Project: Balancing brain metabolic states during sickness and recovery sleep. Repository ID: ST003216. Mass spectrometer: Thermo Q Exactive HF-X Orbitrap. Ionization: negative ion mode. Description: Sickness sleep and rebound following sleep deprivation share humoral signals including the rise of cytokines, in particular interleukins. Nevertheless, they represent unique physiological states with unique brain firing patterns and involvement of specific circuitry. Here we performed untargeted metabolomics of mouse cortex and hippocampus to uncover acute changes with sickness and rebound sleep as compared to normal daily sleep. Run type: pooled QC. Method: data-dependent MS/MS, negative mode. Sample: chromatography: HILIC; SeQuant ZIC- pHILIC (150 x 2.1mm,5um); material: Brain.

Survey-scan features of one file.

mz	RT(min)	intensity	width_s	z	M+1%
101.0243	18.56	8.2e5	35	-	-
78.9589	18.57	2.8e6	14	-	-
94.9902	18.57	2.2e6	12	-	-
121.0293	18.62	4.9e6	13	-	-
94.9928	18.62	7.5e5	7	-	-
372.8900	18.62	5.7e5	144	-	-
84.0090	18.63	2.0e6	24	-	-
179.0559	18.63	1.5e6	15	-	-
176.9606	18.63	1.2e6	43	-	-
174.9371	18.63	5.9e5	9	-	-
93.0344	18.66	5.3e6	11	-	-
94.9805	18.66	5.0e6	11	-	-
87.0450	18.66	3.9e6	26	-	-
112.0515	18.66	2.6e6	3	-	-
89.0243	18.66	1.8e6	15	-	-
102.0559	18.66	8.8e5	52	-	-
86.9746	18.67	6.6e6	6	-	-
157.1232	18.69	5.0e6	3	-	-
112.0515	18.70	3.3e6	5	-	-
94.9902	18.70	2.3e6	15	-	-
96.9695	18.70	2.3e6	25	-	-
134.0470	18.70	1.7e6	6	-	-
214.9365	18.70	1.0e6	25	-	-
216.9251	18.70	8.8e5	127	-	-
73.0294	18.72	2.9e6	15	-	-
166.9935	18.73	1.8e6	3	-	-
157.1232	18.79	5.3e6	18	-	-
121.0293	18.79	4.9e6	12	-	-
138.0195	18.79	4.4e6	8	-	-
87.0450	18.79	4.1e6	8	-	-
219.1752	18.79	4.1e6	12	-	-
166.9935	18.79	1.8e6	16	1	3
93.0012	18.79	1.3e6	24	-	-
126.0307	18.79	6.0e5	142	-	-
93.0344	18.80	5.6e6	12	-	-
101.0606	18.80	4.9e6	27	-	-
85.0294	18.80	8.4e5	16	-	-
78.9590	18.82	2.8e6	8	-	-
112.0515	18.82	2.6e6	9	-	-
102.0559	18.82	7.8e5	10	-	-
115.0763	18.85	5.6e6	20	-	-
86.9746	18.86	6.8e6	6	-	-
73.0294	18.86	3.0e6	13	-	-
179.0559	18.89	1.4e6	6	1	10
115.0399	18.89	1.1e6	41	-	-
219.1753	18.90	4.0e6	8	-	-
143.1076	18.90	4.0e6	12	-	-
374.8784	18.90	1.3e6	98	-	-
101.0243	18.90	8.5e5	14	-	-
86.9746	18.92	6.8e6	9	-	-
112.0515	18.92	2.8e6	9	-	-
78.9590	18.92	2.7e6	9	-	-
134.0471	18.92	1.6e6	15	-	-
234.9357	18.92	1.5e6	122	-	-
174.9611	18.92	6.7e5	14	-	-
176.9606	18.93	1.2e6	7	-	-
112.9854	18.93	6.5e5	15	-	-
174.9367	18.93	5.7e5	9	-	-
121.0293	18.95	4.9e6	13	-	-
94.9915	18.95	1.7e6	5	-	-
174.9753	18.95	5.6e5	13	-	-
129.0920	18.96	2.6e6	9	-	-
94.9928	18.98	8.2e5	4	-	-
128.0352	19.00	6.5e6	3	-	-
94.9805	19.00	4.7e6	6	-	-
101.0606	19.02	4.7e6	8	-	-
219.1752	19.02	4.0e6	4	-	-
87.0450	19.02	3.8e6	11	-	-
73.0294	19.02	2.7e6	7	-	-
96.9695	19.02	2.2e6	17	-	-
101.0243	19.03	8.3e5	5	-	-
94.9805	19.05	4.9e6	17	-	-
138.0195	19.05	4.2e6	19	-	-
112.0515	19.05	3.2e6	14	-	-
101.0607	19.06	4.6e6	10	-	-
134.0471	19.06	1.5e6	46	-	-
179.0560	19.06	1.3e6	22	-	-
112.9855	19.06	6.6e5	11	-	-
94.9929	19.08	1.1e6	10	-	-
73.0294	19.09	2.8e6	7	-	-
196.9385	19.09	2.0e6	19	-	-
83.0250	19.11	5.9e5	16	-	-
143.1076	19.12	3.7e6	7	-	-
109.0406	19.12	7.4e5	17	-	-
234.9233	19.12	5.5e5	171	-	-
93.0345	19.14	5.3e6	7	-	-
85.0294	19.15	7.8e5	13	-	-
128.0352	19.16	6.9e6	8	-	-
94.9805	19.16	5.4e6	7	-	-
84.0090	19.16	1.7e6	8	-	-
91.0220	19.18	6.7e6	3	-	-
112.9855	19.21	7.0e5	4	-	-
91.0220	19.22	6.9e6	8	-	-
143.1076	19.22	3.8e6	4	-	-
166.9936	19.24	1.6e6	17	1	6
143.1076	19.27	4.0e6	5	-	-
94.9806	19.28	5.9e6	6	-	-
93.0345	19.28	5.1e6	8	-	-
194.9057	19.28	2.9e6	25	-	-
93.0012	19.28	1.2e6	25	-	-
85.0294	19.28	7.7e5	8	-	-
78.9590	19.29	9.1e5	4	-	-
255.2329	19.31	2.8e6	14	-	-
96.9695	19.31	2.1e6	5	-	-
115.0764	19.34	5.7e6	5	-	-
93.0345	19.34	5.3e6	8	-	-
101.0607	19.34	4.7e6	9	-	-
121.0293	19.35	5.1e6	5	-	-
255.2329	19.35	3.0e6	5	-	-
84.0090	19.35	1.9e6	14	-	-
112.9855	19.37	7.6e5	5	-	-
94.9805	19.38	6.4e6	8	-	-
87.0451	19.38	3.8e6	22	-	-
156.9460	19.38	1.9e6	10	-	-
106.0409	19.38	8.2e5	4	-	-
205.1596	19.38	8.1e5	8	1	12
78.9590	19.38	8.0e5	10	-	-
161.9135	19.40	4.2e6	9	-	-
112.0515	19.40	2.9e6	4	-	-
96.9695	19.40	2.2e6	5	-	-
94.9805	19.41	6.8e6	5	-	-
248.9731	19.41	1.2e6	9	-	-
146.9658	19.41	7.5e5	65	-	-
294.8308	19.44	2.1e6	67	-	-
102.0559	19.45	8.5e5	8	1	5
121.0293	19.47	5.0e6	4	-	-
138.0195	19.47	4.2e6	10	-	-
171.1390	19.47	2.0e6	129	-	-
118.9181	19.48	1.9e6	6	-	-
85.0294	19.48	9.0e5	14	-	-
101.0243	19.48	8.0e5	29	1	7
115.0400	19.50	1.1e6	20	-	-
166.9936	19.51	1.6e6	9	-	-
86.9746	19.51	6.8e5	14	-	-
101.0607	19.52	5.1e6	16	-	-
87.0451	19.52	4.1e6	13	-	-
78.9590	19.52	7.3e5	3	-	-
295.8309	19.52	5.5e5	58	-	-
115.0763	19.54	5.9e6	17	-	-
157.1232	19.54	5.5e6	72	-	-
93.0345	19.54	5.5e6	12	1	7
121.0294	19.54	5.1e6	5	-	-
73.0294	19.54	3.1e6	29	-	-
102.0559	19.54	7.8e5	76	-	-
101.0243	19.54	7.2e5	10	-	-
194.9057	19.55	1.9e6	23	-	-
117.9286	19.57	3.0e6	24	-	-
129.0920	19.57	3.0e6	62	-	-
199.1702	19.61	1.2e6	298	-	-
216.8536	19.63	5.9e6	26	-	-
161.9135	19.63	5.3e6	18	-	-
162.9136	19.63	6.0e5	40	-	-
118.9181	19.65	4.9e6	10	-	-
96.9695	19.67	2.5e6	30	-	-
101.0606	19.68	4.7e6	7	-	-
86.9746	19.68	6.2e5	16	-	-
117.9285	19.70	3.6e6	8	-	-
166.9935	19.71	1.6e6	20	-	-
91.0220	19.72	7.0e6	19	-	-
115.0764	19.72	5.7e6	4	-	-
351.3109	19.72	5.7e5	42	-	-
118.9180	19.74	5.9e6	7	-	-
121.0293	19.74	5.1e6	20	-	-
93.0344	19.74	5.1e6	5	-	-
138.0195	19.74	4.1e6	24	-	-
117.9285	19.74	4.0e6	4	-	-
73.0294	19.74	3.0e6	17	-	-
135.9449	19.74	1.2e6	23	1	4
85.0294	19.74	9.4e5	10	-	-
78.9590	19.74	7.3e5	13	-	-
233.8715	19.74	7.1e5	37	-	-
143.1075	19.76	4.0e6	20	-	-
174.0406	19.76	2.0e6	4	-	-
161.9134	19.77	5.3e6	4	-	-
217.8537	19.78	1.5e6	119	-	-
101.0243	19.78	7.3e5	126	-	-
218.8433	19.78	7.1e5	67	-	-
93.0344	19.81	5.1e6	6	-	-
112.0515	19.81	3.6e6	30	-	-
114.9339	19.81	1.8e6	11	-	-
129.0385	19.81	6.7e5	130	-	-
135.9449	19.83	1.2e6	10	-	-
179.0559	19.83	1.1e6	9	-	-
214.8592	19.83	6.5e5	164	-	-
118.9180	19.84	6.1e6	16	-	-
216.8536	19.84	6.1e6	29	-	-
161.9135	19.86	5.4e6	17	-	-
88.0403	19.86	5.9e5	9	-	-
89.0243	19.87	1.8e6	47	-	-
101.0607	19.90	5.1e6	12	-	-
219.1752	19.90	4.0e6	17	-	-
115.0399	19.90	1.1e6	26	-	-
129.0555	19.90	5.4e5	103	-	-
115.0763	19.94	6.0e6	22	-	-
88.0403	19.94	6.5e5	9	-	-
121.0293	19.96	5.0e6	6	-	-
179.0560	19.96	1.2e6	15	-	-
93.0012	19.96	1.1e6	16	-	-
135.9449	19.96	1.1e6	54	-	-
112.9855	19.96	9.8e5	3	-	-
